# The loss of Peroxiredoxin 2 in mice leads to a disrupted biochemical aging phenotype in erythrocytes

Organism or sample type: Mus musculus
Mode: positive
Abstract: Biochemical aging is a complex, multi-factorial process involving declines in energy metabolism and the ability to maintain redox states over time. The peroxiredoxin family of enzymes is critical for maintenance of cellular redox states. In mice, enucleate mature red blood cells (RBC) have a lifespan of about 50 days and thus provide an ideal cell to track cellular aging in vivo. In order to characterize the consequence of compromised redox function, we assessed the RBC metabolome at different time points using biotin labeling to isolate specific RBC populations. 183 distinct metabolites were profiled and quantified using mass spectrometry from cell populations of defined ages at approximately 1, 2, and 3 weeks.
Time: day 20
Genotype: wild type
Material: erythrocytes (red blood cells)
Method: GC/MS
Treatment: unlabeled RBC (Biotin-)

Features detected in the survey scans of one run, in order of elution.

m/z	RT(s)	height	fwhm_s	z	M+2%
120.0	333	1.1e5	3	-	-
281.2	333	1.3e5	2	-	-
205.8	333	1.0e5	1	-	-
188.0	333	1.2e5	2	-	-
391.7	333	1.2e5	1	1	-
168.2	334	2.4e5	1	-	-
219.3	334	1.9e5	1	-	-
188.9	334	1.2e5	2	-	-
280.7	334	9.2e4	2	-	-
211.2	334	8.9e4	1	-	-
71.2	334	8.4e4	1	-	-
145.1	334	7.9e4	2	-	-
335.7	334	7.3e4	3	-	-
336.2	334	2.3e5	1	-	-
206.3	334	2.1e5	1	-	-
188.2	334	2.1e5	2	-	-
151.1	334	1.8e5	1	1	-
59.1	334	1.7e5	1	-	-
103.2	334	1.4e5	1	-	-
247.4	334	1.3e5	1	-	-
193.1	334	1.3e5	2	-	-
117.0	334	1.0e5	2	-	-
232.1	334	9.1e4	1	-	-
145.4	334	9.0e4	2	-	-
174.2	334	8.9e4	1	-	-
337.2	334	8.8e4	1	-	-
95.5	334	8.4e4	1	-	-
218.1	334	7.3e4	1	-	-
55.0	334	7.2e4	1	-	-
158.2	334	6.8e4	1	-	-
132.1	334	6.3e4	2	-	-
194.1	334	6.3e4	2	-	-
72.0	334	2.8e5	2	-	-
133.1	334	1.8e5	1	1	23
189.2	334	1.7e5	1	-	-
252.2	334	1.7e5	1	1	21
131.0	334	1.4e5	1	-	-
146.0	334	1.3e5	1	-	-
216.2	334	1.2e5	1	-	-
190.2	334	1.2e5	1	-	-
